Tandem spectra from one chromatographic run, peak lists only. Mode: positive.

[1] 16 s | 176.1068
```
70.0711 ... 1000
98.0654 ... 49
113.0756 ... 362
116.0758 ... 76
130.1016 ... 167
159.0808 ... 55
```

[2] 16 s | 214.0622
```
84.0495 ... 70
84.0847 ... 156
100.0298 ... 83
108.0340 ... 52
115.0271 ... 59
116.0616 ... 82
117.0443 ... 54
124.0297 ... 287
125.0302 ... 79
126.0448 ... 78
129.0083 ... 52
133.0289 ... 54
134.0724 ... 84
136.0519 ... 77
142.0393 ... 1000
143.0387 ... 51
144.0539 ... 115
149.0342 ... 80
152.0217 ... 216
160.0486 ... 721
161.0478 ... 88
170.0341 ... 652
174.9881 ... 53
183.0043 ... 55
184.0190 ... 92
187.0954 ... 69
188.0443 ... 321
188.0798 ... 58
```

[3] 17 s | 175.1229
```
70.0712 ... 1000
71.0757 ... 50
84.0851 ... 48
86.9983 ... 43
98.0645 ... 78
113.0757 ... 138
116.0757 ... 118
116.9914 ... 51
119.0230 ... 51
130.1008 ... 221
131.0229 ... 50
158.0994 ... 41
175.1199 ... 61
```

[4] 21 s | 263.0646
```
98.9808 ... 97
101.0132 ... 92
119.0238 ... 195
126.9778 ... 128
129.0081 ... 184
131.0233 ... 137
143.0227 ... 116
144.9875 ... 155
145.0399 ... 103
147.0181 ... 230
153.0108 ... 86
154.9731 ... 158
155.0233 ... 188
161.0343 ... 119
162.9987 ... 466
171.0196 ... 84
172.9826 ... 264
173.0332 ... 261
181.0087 ... 78
182.9677 ... 121
185.0346 ... 91
189.0358 ... 93
190.9931 ... 757
191.9941 ... 116
192.9916 ... 95
200.9776 ... 264
218.9879 ... 1000
219.9895 ... 115
```

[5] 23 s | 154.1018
```
68.0557 ... 47
83.0653 ... 82
86.9979 ... 49
88.9957 ... 94
95.0656 ... 1000
105.0083 ... 64
106.0088 ... 43
107.0062 ... 103
110.0399 ... 84
112.0926 ... 66
135.0337 ... 116
152.0607 ... 64
```

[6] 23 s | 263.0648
```
84.0870 ... 150
98.9810 ... 134
101.0135 ... 285
119.0233 ... 403
129.0078 ... 339
130.0928 ... 143
131.0237 ... 257
143.0232 ... 279
144.9879 ... 186
145.0371 ... 155
147.0184 ... 571
149.0314 ... 125
154.9730 ... 215
155.0234 ... 411
161.0345 ... 363
162.9982 ... 583
163.9984 ... 139
171.0207 ... 169
172.9832 ... 262
173.0332 ... 504
185.0331 ... 127
189.0362 ... 235
190.9928 ... 1000
191.9933 ... 135
192.9905 ... 147
200.9767 ... 328
218.9874 ... 968
219.9877 ... 136
```

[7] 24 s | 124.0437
```
78.0399 ... 361
79.0460 ... 105
80.0551 ... 558
81.0592 ... 41
84.9655 ... 64
96.0488 ... 394
101.0134 ... 31
124.0437 ... 1000
```

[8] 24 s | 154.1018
```
68.0554 ... 44
83.0663 ... 120
84.0860 ... 53
86.9977 ... 69
87.9998 ... 60
88.9958 ... 119
95.0654 ... 1000
96.0682 ... 63
105.0079 ... 59
106.0090 ... 62
107.0057 ... 123
110.0402 ... 126
110.0756 ... 65
112.0916 ... 74
135.0345 ... 234
152.0609 ... 103
```

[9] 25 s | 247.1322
```
70.0712 ... 157
72.0870 ... 793
84.0501 ... 676
84.0858 ... 649
86.1016 ... 509
98.9806 ... 222
101.0136 ... 352
102.0609 ... 297
116.0759 ... 305
119.0229 ... 407
129.0078 ... 534
130.0552 ... 645
130.0912 ... 484
131.0228 ... 207
133.0646 ... 204
137.0477 ... 183
143.0232 ... 575
147.0177 ... 615
148.0649 ... 690
161.0343 ... 529
177.0308 ... 508
178.0306 ... 172
189.0245 ... 159
190.9921 ... 216
195.0394 ... 1000
196.0413 ... 212
213.0519 ... 393
230.1428 ... 175
```

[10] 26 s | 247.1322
```
70.0716 ... 244
72.0866 ... 1000
84.0495 ... 996
84.0865 ... 585
86.1022 ... 604
101.0140 ... 250
102.0600 ... 306
113.0393 ... 163
116.0745 ... 589
119.0238 ... 250
129.0080 ... 371
129.1074 ... 199
130.0530 ... 401
130.0909 ... 336
131.0229 ... 204
133.0657 ... 205
137.0349 ... 230
143.0226 ... 336
147.0178 ... 690
147.1166 ... 145
148.0649 ... 629
161.0330 ... 458
177.0286 ... 739
193.0020 ... 147
195.0397 ... 954
196.0411 ... 194
213.0490 ... 542
230.1406 ... 250
```

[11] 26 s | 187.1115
```
68.9883 ... 80
69.0771 ... 87
70.0709 ... 431
72.0855 ... 78
84.0861 ... 1000
84.9644 ... 101
86.1024 ... 137
86.9979 ... 298
98.9808 ... 90
98.9983 ... 154
100.0787 ... 118
105.0081 ... 385
112.1154 ... 99
113.0131 ... 150
116.0750 ... 567
117.0079 ... 318
123.0185 ... 200
128.0743 ... 128
130.0905 ... 279
131.0250 ... 314
133.0205 ... 72
137.0345 ... 87
141.0062 ... 101
144.1200 ... 86
149.0350 ... 141
177.0276 ... 100
181.9995 ... 83
184.0180 ... 102
```

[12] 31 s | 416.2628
```
86.1021 ... 87
132.1061 ... 68
172.0858 ... 90
190.0968 ... 57
208.1058 ... 50
257.1730 ... 55
258.1590 ... 41
275.1841 ... 160
285.1692 ... 283
286.1691 ... 101
287.1644 ... 56
303.1793 ... 1000
304.1812 ... 234
305.1778 ... 139
321.1887 ... 269
322.1934 ... 75
323.1886 ... 42
```

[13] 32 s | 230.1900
```
84.0860 ... 68
86.1028 ... 60
100.0806 ... 1000
114.0967 ... 108
213.1608 ... 41
230.1907 ... 104
```

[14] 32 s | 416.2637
```
86.1020 ... 105
132.1064 ... 81
172.0863 ... 119
190.0952 ... 52
257.1742 ... 60
275.1862 ... 177
276.1880 ... 44
285.1694 ... 294
286.1654 ... 113
287.1667 ... 49
303.1796 ... 1000
304.1812 ... 283
305.1800 ... 118
321.1905 ... 230
322.1937 ... 79
```

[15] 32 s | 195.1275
```
82.0199 ... 62
84.0496 ... 324
84.0861 ... 1000
86.1026 ... 316
110.0133 ... 110
110.0760 ... 103
118.0391 ... 68
128.0256 ... 169
128.0556 ... 245
130.0915 ... 460
132.0463 ... 57
132.0864 ... 57
134.0619 ... 83
135.0937 ... 55
136.1184 ... 105
146.0360 ... 91
146.0646 ... 608
147.0681 ... 114
147.1156 ... 84
152.0721 ... 95
160.0453 ... 64
189.0426 ... 87
```

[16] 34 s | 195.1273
```
84.0502 ... 501
84.0867 ... 1000
85.0911 ... 63
86.1026 ... 294
100.0281 ... 98
102.0606 ... 74
107.0520 ... 85
110.0128 ... 67
110.0768 ... 81
118.0375 ... 77
121.0845 ... 57
128.0233 ... 227
128.0542 ... 205
129.0537 ... 56
129.1073 ... 80
130.0909 ... 270
133.0800 ... 72
134.0648 ... 72
135.0516 ... 54
136.0625 ... 56
136.1059 ... 71
144.0524 ... 66
146.0340 ... 56
146.0644 ... 566
147.0669 ... 86
147.1195 ... 88
167.0275 ... 52
184.0518 ... 53
```

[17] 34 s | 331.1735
```
70.0715 ... 213
84.0854 ... 227
86.1017 ... 580
115.0923 ... 143
116.0757 ... 173
129.1078 ... 149
130.0918 ... 263
132.1076 ... 146
136.0807 ... 241
138.0607 ... 139
147.1175 ... 240
150.0588 ... 156
157.1396 ... 166
172.0864 ... 568
187.1113 ... 968
190.0967 ... 441
191.0822 ... 126
200.0781 ... 216
205.0175 ... 127
218.0914 ... 893
219.0917 ... 149
220.0875 ... 161
257.1764 ... 124
275.1845 ... 559
285.1714 ... 505
303.1800 ... 1000
304.1844 ... 175
321.1897 ... 210
```

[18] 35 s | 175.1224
```
70.0711 ... 1000
72.0879 ... 70
84.0859 ... 79
84.9651 ... 56
98.9800 ... 55
113.0742 ... 240
116.0758 ... 78
128.0251 ... 58
130.0698 ... 115
130.1016 ... 111
131.0070 ... 54
132.0457 ... 58
147.0651 ... 51
151.0139 ... 49
171.0287 ... 90
```

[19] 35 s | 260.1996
```
84.0497 ... 81
84.0863 ... 603
85.0903 ... 66
86.1010 ... 492
112.0542 ... 71
129.1071 ... 85
130.0538 ... 220
130.0909 ... 207
132.1063 ... 186
146.0679 ... 65
147.0803 ... 69
147.1172 ... 68
148.0641 ... 71
160.0860 ... 117
162.0653 ... 57
164.0815 ... 156
178.0953 ... 135
190.0941 ... 64
195.1148 ... 112
213.1272 ... 139
215.1413 ... 76
218.0359 ... 65
226.0255 ... 60
236.0472 ... 304
237.0489 ... 85
254.0574 ... 1000
255.0592 ... 277
256.0549 ... 224
```

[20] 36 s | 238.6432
```
70.0708 ... 103
72.0875 ... 91
84.0499 ... 203
84.0856 ... 731
86.1024 ... 310
91.0596 ... 158
102.0600 ... 93
110.0742 ... 117
123.0696 ... 137
126.0595 ... 123
128.0544 ... 287
129.1061 ... 289
130.0909 ... 279
136.0797 ... 414
146.0641 ... 1000
147.0684 ... 171
147.1175 ... 171
150.0599 ... 159
167.0337 ... 94
176.0735 ... 102
185.0445 ... 150
186.0431 ... 121
189.0916 ... 103
190.0962 ... 107
196.1025 ... 157
203.0549 ... 369
204.0553 ... 251
205.0522 ... 240
```

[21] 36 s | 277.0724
```
72.0866 ... 156
84.0496 ... 206
84.0871 ... 277
86.0645 ... 138
86.1019 ... 671
98.0643 ... 110
110.0758 ... 217
114.0980 ... 145
129.1067 ... 144
130.0550 ... 323
130.0915 ... 179
132.1052 ... 274
144.0674 ... 105
147.1174 ... 176
149.0305 ... 140
157.0792 ... 105
159.0784 ... 115
166.0576 ... 596
176.0638 ... 135
203.0559 ... 354
213.0388 ... 100
234.0136 ... 234
236.0468 ... 302
252.0244 ... 573
254.0559 ... 1000
255.0552 ... 144
256.0539 ... 224
270.0347 ... 962
```

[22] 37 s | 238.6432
```
70.0709 ... 81
72.0863 ... 89
84.0493 ... 264
84.0863 ... 822
86.1019 ... 336
91.0596 ... 216
98.0645 ... 89
110.0751 ... 168
119.0530 ... 243
123.0722 ... 95
126.0585 ... 168
128.0556 ... 206
129.1066 ... 272
130.0906 ... 555
134.0652 ... 87
136.0802 ... 563
138.0600 ... 102
144.0693 ... 103
146.0643 ... 1000
147.0664 ... 153
147.1162 ... 167
150.0583 ... 146
185.0438 ... 103
186.0449 ... 86
194.0831 ... 89
203.0545 ... 304
204.0558 ... 153
205.0525 ... 164
```

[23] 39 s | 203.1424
```
70.0707 ... 153
84.0869 ... 938
86.1017 ... 1000
88.0438 ... 92
91.0594 ... 121
96.0864 ... 72
110.0735 ... 77
110.1022 ... 100
111.0968 ... 77
116.0732 ... 124
129.1071 ... 154
130.0712 ... 153
130.0914 ... 523
138.1314 ... 242
140.1111 ... 75
143.1202 ... 75
147.1168 ... 81
156.1066 ... 119
157.0049 ... 115
157.0836 ... 88
166.1288 ... 235
174.9902 ... 82
175.1197 ... 76
177.0268 ... 106
182.9837 ... 72
184.1371 ... 190
193.0077 ... 84
195.0412 ... 121
```

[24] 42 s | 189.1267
```
69.0760 ... 116
84.0863 ... 182
86.1017 ... 1000
```

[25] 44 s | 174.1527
```
60.0881 ... 94
78.0518 ... 139
89.0442 ... 206
91.0173 ... 77
100.0223 ... 525
103.0471 ... 124
104.0190 ... 72
104.0545 ... 793
105.0600 ... 264
109.0276 ... 832
113.0250 ... 85
114.0299 ... 74
115.0465 ... 155
116.0541 ... 1000
117.0568 ... 72
118.0318 ... 195
122.0262 ... 83
123.0349 ... 159
125.0344 ... 71
132.0486 ... 717
133.0563 ... 593
134.0640 ... 472
144.0592 ... 161
160.0447 ... 283
160.0777 ... 80
161.0492 ... 243
162.0576 ... 231
174.1531 ... 715
```

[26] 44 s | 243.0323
```
116.0539 ... 91
134.0643 ... 241
144.0491 ... 84
162.0590 ... 1000
163.0620 ... 86
172.0113 ... 87
185.0457 ... 54
188.0374 ... 45
190.0215 ... 167
199.0430 ... 57
200.0054 ... 50
208.0327 ... 262
218.0161 ... 70
219.9951 ... 49
226.0419 ... 165
236.0259 ... 106
238.0050 ... 79
```

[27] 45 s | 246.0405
```
70.0700 ... 84
84.0860 ... 216
86.1016 ... 134
100.0804 ... 145
110.0759 ... 97
112.1169 ... 87
116.0543 ... 95
129.1072 ... 108
130.0898 ... 182
134.0639 ... 344
135.0680 ... 169
144.0492 ... 109
162.0591 ... 1000
163.0628 ... 598
164.0647 ... 87
172.0116 ... 99
175.1233 ... 153
190.0214 ... 243
191.0230 ... 116
208.0313 ... 322
209.0357 ... 180
225.0346 ... 75
226.0414 ... 220
227.0461 ... 85
236.0252 ... 140
237.0300 ... 88
238.0077 ... 81
246.0399 ... 114
```

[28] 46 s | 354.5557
```
86.1016 ... 240
132.1063 ... 299
134.0643 ... 68
162.0591 ... 1000
163.0623 ... 101
185.0464 ... 81
190.0237 ... 48
190.0364 ... 50
199.0434 ... 323
208.0480 ... 623
219.9951 ... 105
230.0423 ... 62
236.0266 ... 69
238.0056 ... 193
254.0370 ... 136
256.0161 ... 91
280.0163 ... 45
```

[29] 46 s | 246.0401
```
70.0711 ... 91
72.0867 ... 154
84.0499 ... 220
84.0865 ... 217
86.1017 ... 176
100.0803 ... 223
110.0747 ... 108
114.0963 ... 162
116.0538 ... 172
116.0750 ... 124
129.1065 ... 110
130.0922 ... 135
134.0641 ... 311
135.0681 ... 205
144.0495 ... 160
147.1178 ... 100
158.0963 ... 96
162.0589 ... 1000
163.0625 ... 577
172.0098 ... 110
175.1210 ... 139
190.0217 ... 198
191.0254 ... 94
208.0315 ... 379
209.0345 ... 226
226.0412 ... 167
236.0250 ... 128
246.0397 ... 114
```

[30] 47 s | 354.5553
```
86.1018 ... 255
132.1061 ... 282
134.0639 ... 92
162.0590 ... 1000
163.0620 ... 97
185.0458 ... 79
190.0235 ... 54
194.0508 ... 43
199.0432 ... 325
208.0474 ... 630
218.0165 ... 44
219.9950 ... 104
226.0418 ... 48
230.0410 ... 45
236.0271 ... 80
238.0054 ... 177
254.0361 ... 140
256.0156 ... 83
280.0156 ... 42
```

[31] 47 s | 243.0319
```
116.0535 ... 99
134.0639 ... 252
144.0492 ... 93
162.0588 ... 1000
163.0619 ... 93
172.0109 ... 94
185.0447 ... 54
188.0376 ... 44
190.0214 ... 193
199.0440 ... 52
200.0049 ... 48
208.0323 ... 255
218.0155 ... 76
219.9957 ... 44
226.0417 ... 163
236.0259 ... 98
238.0053 ... 73
```

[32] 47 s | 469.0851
```
162.0590 ... 282
199.0438 ... 118
208.0478 ... 221
221.0376 ... 45
230.0430 ... 57
243.0315 ... 58
246.0401 ... 1000
247.0431 ... 130
383.0199 ... 46
```

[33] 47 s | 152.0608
```
82.0466 ... 53
91.0577 ... 50
92.0562 ... 57
95.0549 ... 50
100.0231 ... 80
104.0552 ... 302
105.0608 ... 83
109.0262 ... 98
109.0577 ... 77
110.0383 ... 413
116.0531 ... 72
128.0485 ... 89
132.0484 ... 155
133.0550 ... 121
134.0492 ... 45
135.0343 ... 1000
136.0424 ... 90
150.0589 ... 59
150.0940 ... 92
152.0614 ... 320
```

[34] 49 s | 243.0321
```
116.0538 ... 106
134.0641 ... 251
144.0496 ... 69
151.0621 ... 65
158.0967 ... 42
162.0590 ... 1000
163.0618 ... 94
172.0107 ... 85
185.0453 ... 51
190.0214 ... 152
200.0057 ... 55
207.0231 ... 40
208.0322 ... 272
218.0163 ... 79
226.0417 ... 188
236.0265 ... 113
238.0058 ... 49
```

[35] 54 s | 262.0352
```
84.0488 ... 68
84.0861 ... 83
86.1015 ... 73
100.0804 ... 147
103.0582 ... 80
110.0752 ... 43
120.0851 ... 1000
129.1059 ... 46
130.0902 ... 52
166.0898 ... 256
```

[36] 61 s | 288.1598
```
70.0710 ... 134
72.0871 ... 233
84.0500 ... 369
84.0863 ... 790
85.0477 ... 87
86.1018 ... 1000
102.0597 ... 275
110.0758 ... 308
122.0678 ... 85
129.0695 ... 93
129.1064 ... 538
130.0533 ... 85
130.0907 ... 899
136.0473 ... 113
136.0817 ... 116
141.1049 ... 85
143.1214 ... 269
144.1060 ... 91
147.1176 ... 522
148.1185 ... 92
157.0640 ... 117
159.0810 ... 300
175.1236 ... 164
181.0668 ... 98
187.1123 ... 93
201.1279 ... 270
215.1423 ... 111
218.1515 ... 87
```

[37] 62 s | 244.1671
```
70.0703 ... 152
72.0879 ... 83
83.0659 ... 52
84.0501 ... 137
84.0863 ... 388
86.1012 ... 320
91.0608 ... 48
95.0645 ... 53
102.0592 ... 85
110.0285 ... 238
110.0769 ... 135
116.0746 ... 64
117.0598 ... 98
120.0851 ... 132
127.0540 ... 1000
128.0559 ... 80
129.1059 ... 281
130.0906 ... 331
131.0933 ... 55
147.1172 ... 178
158.0977 ... 61
162.0601 ... 81
163.0604 ... 46
164.0848 ... 86
175.1210 ... 195
187.1116 ... 49
207.0217 ... 44
215.1383 ... 47
```

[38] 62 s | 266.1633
```
72.0856 ... 123
84.0488 ... 219
84.0861 ... 416
86.1023 ... 298
95.0563 ... 137
102.0606 ... 152
110.0758 ... 389
116.0747 ... 104
120.0488 ... 564
120.0854 ... 439
123.0481 ... 1000
129.1065 ... 260
130.0906 ... 376
134.0641 ... 115
136.0676 ... 450
137.0510 ... 509
137.1107 ... 89
147.1163 ... 205
152.0606 ... 229
155.0849 ... 81
156.0797 ... 111
159.0783 ... 121
165.0579 ... 126
167.0943 ... 95
175.1234 ... 175
198.0222 ... 102
244.0204 ... 85
254.0350 ... 89
```

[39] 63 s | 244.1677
```
70.0707 ... 154
72.0862 ... 52
84.0506 ... 144
84.0855 ... 287
86.1016 ... 221
99.0504 ... 47
102.0603 ... 53
103.0579 ... 49
109.0460 ... 59
110.0279 ... 228
110.0755 ... 175
112.0881 ... 49
116.0770 ... 49
117.0588 ... 67
120.0843 ... 109
127.0544 ... 1000
128.0574 ... 113
129.1071 ... 154
130.0709 ... 45
130.0903 ... 299
141.1092 ... 74
147.1167 ... 121
162.0584 ... 58
175.1240 ... 107
```

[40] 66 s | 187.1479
```
69.0758 ... 81
70.0700 ... 59
84.0859 ... 794
84.9657 ... 69
85.0881 ... 50
86.1018 ... 1000
104.9631 ... 73
110.0747 ... 134
110.9785 ... 54
115.0597 ... 93
118.0706 ... 69
120.9569 ... 104
123.0605 ... 51
130.0914 ... 296
138.9688 ... 106
140.9828 ... 57
143.0754 ... 56
146.0635 ... 59
152.0206 ... 70
156.9784 ... 113
170.0307 ... 205
174.9882 ... 342
176.9894 ... 77
184.9753 ... 64
```

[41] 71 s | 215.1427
```
70.0716 ... 258
72.0865 ... 352
84.0538 ... 48
84.0869 ... 170
84.9651 ... 212
97.0792 ... 75
116.0747 ... 1000
125.0753 ... 222
126.0639 ... 48
130.0703 ... 99
146.0628 ... 68
168.9774 ... 79
169.0632 ... 97
199.0618 ... 63
202.0210 ... 77
204.9499 ... 54
```

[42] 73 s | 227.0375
```
117.0614 ... 125
118.0693 ... 91
128.0538 ... 368
129.0568 ... 42
145.0562 ... 92
146.0641 ... 1000
147.0669 ... 90
172.0425 ... 72
183.0479 ... 182
184.0110 ... 118
192.0532 ... 304
202.0206 ... 224
220.0312 ... 370
222.0101 ... 45
```

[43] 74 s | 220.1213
```
70.0349 ... 47
85.0703 ... 48
90.0605 ... 117
91.0605 ... 62
93.0744 ... 54
95.0543 ... 142
98.0283 ... 127
103.0596 ... 299
110.0747 ... 48
113.0649 ... 62
116.0544 ... 99
117.0608 ... 58
118.0686 ... 40
120.0852 ... 1000
121.0886 ... 63
124.0798 ... 212
128.0526 ... 42
130.0701 ... 48
132.0479 ... 58
142.0901 ... 172
144.0501 ... 53
146.0639 ... 155
158.0640 ... 87
162.0598 ... 135
172.0437 ... 124
184.1008 ... 120
188.0460 ... 47
202.1110 ... 75
```

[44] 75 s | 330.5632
```
128.0538 ... 52
132.0848 ... 343
146.0639 ... 763
147.0671 ... 85
172.0431 ... 43
174.0436 ... 53
178.0909 ... 100
183.0485 ... 597
184.0097 ... 50
192.0531 ... 1000
202.0212 ... 65
204.0002 ... 217
205.0429 ... 65
214.0482 ... 47
220.0315 ... 111
222.0106 ... 376
238.0426 ... 185
240.0220 ... 112
264.0209 ... 47
284.0194 ... 72
285.9982 ... 247
286.9999 ... 46
304.0087 ... 129
```

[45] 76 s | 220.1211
```
70.0711 ... 47
90.0593 ... 64
95.0538 ... 69
98.0279 ... 125
103.0587 ... 345
110.0763 ... 47
113.0639 ... 50
117.0614 ... 88
120.0850 ... 1000
121.0884 ... 59
124.0802 ... 144
128.0537 ... 47
130.0688 ... 80
132.0488 ... 52
142.0900 ... 52
144.0504 ... 43
146.0639 ... 136
152.9554 ... 46
162.0575 ... 68
172.0439 ... 56
184.0989 ... 48
202.1098 ... 42
```

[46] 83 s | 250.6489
```
70.0712 ... 507
84.0870 ... 164
86.1021 ... 269
87.1056 ... 56
110.0766 ... 353
112.0920 ... 112
115.0927 ... 76
116.0730 ... 149
120.0821 ... 94
129.1088 ... 81
130.0889 ... 115
130.1025 ... 119
133.1038 ... 62
134.0625 ... 87
136.0809 ... 85
137.0509 ... 122
140.0850 ... 61
158.0958 ... 150
161.0757 ... 59
175.1221 ... 710
178.0953 ... 59
198.9332 ... 207
210.0157 ... 81
212.1444 ... 57
216.9462 ... 155
223.1124 ... 74
228.0271 ... 161
234.9552 ... 1000
```

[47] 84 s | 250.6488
```
70.0708 ... 296
84.0496 ... 81
84.0866 ... 139
86.1013 ... 330
107.0529 ... 56
110.0762 ... 260
116.0743 ... 296
120.0852 ... 92
121.0884 ... 55
130.0946 ... 97
131.0978 ... 56
133.0973 ... 66
136.0792 ... 193
137.0528 ... 131
140.0848 ... 68
158.0961 ... 190
174.9874 ... 59
175.1224 ... 586
185.1026 ... 68
195.1207 ... 90
198.9343 ... 160
207.1164 ... 76
210.0163 ... 82
216.9439 ... 239
224.0469 ... 89
228.0288 ... 125
234.9557 ... 1000
249.1041 ... 60
```

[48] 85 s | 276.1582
```
70.0707 ... 73
84.0506 ... 75
84.0854 ... 219
86.1018 ... 662
91.0600 ... 107
107.0541 ... 94
110.0756 ... 122
117.0696 ... 141
119.0540 ... 104
120.0850 ... 131
130.0927 ... 106
132.1061 ... 632
134.0632 ... 61
136.0789 ... 270
143.1218 ... 405
145.0663 ... 70
146.0675 ... 57
175.1227 ... 86
189.1270 ... 150
198.9364 ... 67
216.9445 ... 250
234.9550 ... 1000
235.9550 ... 103
236.0125 ... 80
236.9569 ... 107
252.9656 ... 347
254.0335 ... 68
258.1452 ... 65
```

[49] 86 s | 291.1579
```
74.0669 ... 295
84.0514 ... 160
84.0830 ... 188
86.0648 ... 1000
86.1026 ... 367
96.0506 ... 181
107.0536 ... 178
110.0736 ... 102
113.0756 ... 290
120.0852 ... 164
123.0966 ... 140
130.0916 ... 129
131.0853 ... 225
132.0696 ... 592
132.1060 ... 303
136.0813 ... 241
142.0539 ... 135
146.0674 ... 97
162.0599 ... 103
187.1481 ... 178
203.9993 ... 267
206.1213 ... 320
222.0112 ... 511
233.1515 ... 102
238.0443 ... 100
240.0182 ... 249
254.0419 ... 242
282.0339 ... 172
```

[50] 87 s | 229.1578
```
70.0709 ... 1000
71.0737 ... 65
84.0490 ... 42
84.0861 ... 181
86.1023 ... 134
110.0761 ... 182
120.0873 ... 63
129.1056 ... 55
130.0703 ... 43
130.0898 ... 95
147.1194 ... 45
184.9752 ... 44
229.1600 ... 69
```

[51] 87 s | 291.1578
```
74.0658 ... 202
84.0859 ... 110
86.0653 ... 1000
86.1013 ... 451
96.0488 ... 216
107.0531 ... 155
110.0761 ... 237
112.0800 ... 114
113.0758 ... 400
114.0604 ... 114
116.0741 ... 114
120.0867 ... 127
129.1065 ... 96
130.0906 ... 188
131.0860 ... 150
132.0698 ... 478
132.1030 ... 210
136.0794 ... 89
146.0630 ... 134
159.0794 ... 144
162.0603 ... 103
204.0013 ... 217
206.1219 ... 370
222.0099 ... 324
224.0528 ... 123
234.9538 ... 91
238.0428 ... 122
254.0369 ... 165
```

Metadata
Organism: Mus musculus
Acquired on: impact
Infection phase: post
Extract: 50% methanol
Latitude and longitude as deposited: 32.84 N, 117.26 W
Treatment: uninfected control
Health: healthy
Method: LC-MS C18 positive ESI, maXis Impact
Material: feces
Time: day 90 post-infection
